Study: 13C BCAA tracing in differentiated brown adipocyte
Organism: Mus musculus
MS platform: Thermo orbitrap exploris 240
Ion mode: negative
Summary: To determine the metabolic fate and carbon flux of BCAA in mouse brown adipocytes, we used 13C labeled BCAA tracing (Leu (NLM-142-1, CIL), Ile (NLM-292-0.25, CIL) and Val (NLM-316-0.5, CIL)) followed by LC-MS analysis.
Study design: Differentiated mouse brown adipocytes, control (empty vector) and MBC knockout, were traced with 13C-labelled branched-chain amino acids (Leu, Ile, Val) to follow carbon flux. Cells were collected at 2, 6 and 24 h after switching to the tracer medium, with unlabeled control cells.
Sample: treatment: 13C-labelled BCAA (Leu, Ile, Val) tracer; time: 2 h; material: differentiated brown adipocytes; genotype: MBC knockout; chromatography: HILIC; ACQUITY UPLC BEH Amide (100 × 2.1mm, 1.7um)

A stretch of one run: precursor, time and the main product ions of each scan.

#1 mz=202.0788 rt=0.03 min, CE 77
TOP, above 70% of base peak | 46.1124 55.4114 58.1992 72.2060 76.8118 106.2961 154.5429 174.5833 187.4047

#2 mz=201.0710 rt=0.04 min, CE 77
TOP, above 70% of base peak | 50.0230 58.0776 75.9627 100.9129 117.9344 162.2062

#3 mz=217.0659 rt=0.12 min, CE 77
TOP, above 70% of base peak | 217.0659
LOW, below 10% | 48.9800 49.6852 68.7381 82.8388 104.1826 124.9002

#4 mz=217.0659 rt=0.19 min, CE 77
TOP, above 70% of base peak | 217.0659
LOW, below 10% | 48.7803 48.8005 71.1825 75.9993 85.5352 89.8235 106.4565 107.5447 116.4947 117.7060 138.6936 149.8181

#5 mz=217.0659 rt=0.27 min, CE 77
TOP, above 70% of base peak | 217.0659
LOW, below 10% | 66.0689 76.0765 77.0478 93.9826 200.8826

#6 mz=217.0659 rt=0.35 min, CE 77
TOP, above 70% of base peak | 217.0659
LOW, below 10% | 69.7923 74.6562 110.4136 118.6102 118.7190 124.9421 139.7213 140.1159 148.5399 162.6517

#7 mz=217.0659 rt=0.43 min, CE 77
TOP, above 70% of base peak | 217.0658
LOW, below 10% | 102.0563 112.1205 167.0691

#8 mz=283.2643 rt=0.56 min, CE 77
TOP, above 70% of base peak | 283.2644
LOW, below 10% | 79.9575

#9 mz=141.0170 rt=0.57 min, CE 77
TOP, above 70% of base peak | 59.0139

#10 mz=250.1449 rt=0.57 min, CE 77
TOP, above 70% of base peak | 250.1448
LOW, below 10% | 61.9884 79.9573 80.9653 95.9522 96.9602 206.1638

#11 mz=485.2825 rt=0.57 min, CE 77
TOP, above 70% of base peak | 485.2799
HIGH, 30-70% | 96.9601
MID, 10-30% | 79.9574
LOW, below 10% | 53.9207 62.9641 78.9590 95.9523 122.9759

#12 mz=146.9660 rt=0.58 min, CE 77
TOP, above 70% of base peak | 61.9883
LOW, below 10% | 45.9934

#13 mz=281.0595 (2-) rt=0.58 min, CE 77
TOP, above 70% of base peak | 96.9601 281.0595
HIGH, 30-70% | 79.9573
MID, 10-30% | 241.0811
LOW, below 10% | 94.9363 95.9523 98.9559 241.5829 464.3122 482.1617

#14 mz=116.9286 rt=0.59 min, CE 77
TOP, above 70% of base peak | 116.9286
HIGH, 30-70% | 99.9258
LOW, below 10% | 100.9260

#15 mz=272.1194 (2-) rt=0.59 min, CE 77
TOP, above 70% of base peak | 96.9601
HIGH, 30-70% | 79.9574
MID, 10-30% | 152.9863 272.1193 391.2520
LOW, below 10% | 95.9523 447.2791 449.2939

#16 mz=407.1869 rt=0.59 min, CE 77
TOP, above 70% of base peak | 325.1844
MID, 10-30% | 79.9574
LOW, below 10% | 96.9602 119.0504 183.0123

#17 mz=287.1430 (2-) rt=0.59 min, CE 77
TOP, above 70% of base peak | 96.9601
HIGH, 30-70% | 287.1429
MID, 10-30% | 79.9574 477.3255
LOW, below 10% | 95.9523

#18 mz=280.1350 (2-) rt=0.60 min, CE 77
TOP, above 70% of base peak | 96.9601
HIGH, 30-70% | 280.1351
MID, 10-30% | 79.9574 463.3098
LOW, below 10% | 95.9524 464.3146

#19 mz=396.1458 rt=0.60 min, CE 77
TOP, above 70% of base peak | 311.1688
MID, 10-30% | 61.9884 79.9574 96.9601 254.9070
LOW, below 10% | 119.0501 183.0125 295.1378 311.1453 366.2199

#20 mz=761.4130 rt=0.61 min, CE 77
TOP, above 70% of base peak | 508.2833 510.2905
HIGH, 30-70% | 232.1352 509.2858 511.2917
MID, 10-30% | 97.9330 233.1379 318.1479 511.2239 525.2835

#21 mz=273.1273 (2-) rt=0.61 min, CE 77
TOP, above 70% of base peak | 96.9602
HIGH, 30-70% | 273.1274
MID, 10-30% | 79.9574 449.2944
LOW, below 10% | 95.9524 450.2977

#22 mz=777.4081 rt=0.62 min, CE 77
TOP, above 70% of base peak | 524.2767 526.2818
HIGH, 30-70% | 525.2818 527.2864
MID, 10-30% | 92.9213 100.1043 146.9660 204.1394 232.1350 247.1523 279.9813 493.9547 714.4108

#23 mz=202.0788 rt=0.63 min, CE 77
TOP, above 70% of base peak | 123.0452
MID, 10-30% | 121.0296
LOW, below 10% | 79.9574 172.9915

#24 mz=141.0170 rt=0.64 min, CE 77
TOP, above 70% of base peak | 59.0139

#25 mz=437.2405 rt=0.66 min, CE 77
TOP, above 70% of base peak | 61.9884

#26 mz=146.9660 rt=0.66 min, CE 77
TOP, above 70% of base peak | 61.9884

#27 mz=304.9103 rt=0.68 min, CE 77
TOP, above 70% of base peak | 79.9575 199.1708
HIGH, 30-70% | 59.0140 61.9884 80.9653 96.9603 262.2271 291.0920
MID, 10-30% | 50.9088 57.8923 76.9457 194.8178 232.9258

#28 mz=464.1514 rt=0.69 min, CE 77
TOP, above 70% of base peak | 61.9883
LOW, below 10% | 59.0139 89.0244

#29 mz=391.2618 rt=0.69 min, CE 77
TOP, above 70% of base peak | 61.9884
HIGH, 30-70% | 59.0138 146.9661 227.1079
LOW, below 10% | 85.9068 119.9470 228.1116 291.1920

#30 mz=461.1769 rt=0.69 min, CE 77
TOP, above 70% of base peak | 59.0138
HIGH, 30-70% | 61.9884
MID, 10-30% | 371.1434
LOW, below 10% | 78.9591 79.9573 94.9361 146.9663 164.9785 195.1387 401.1561 461.1746
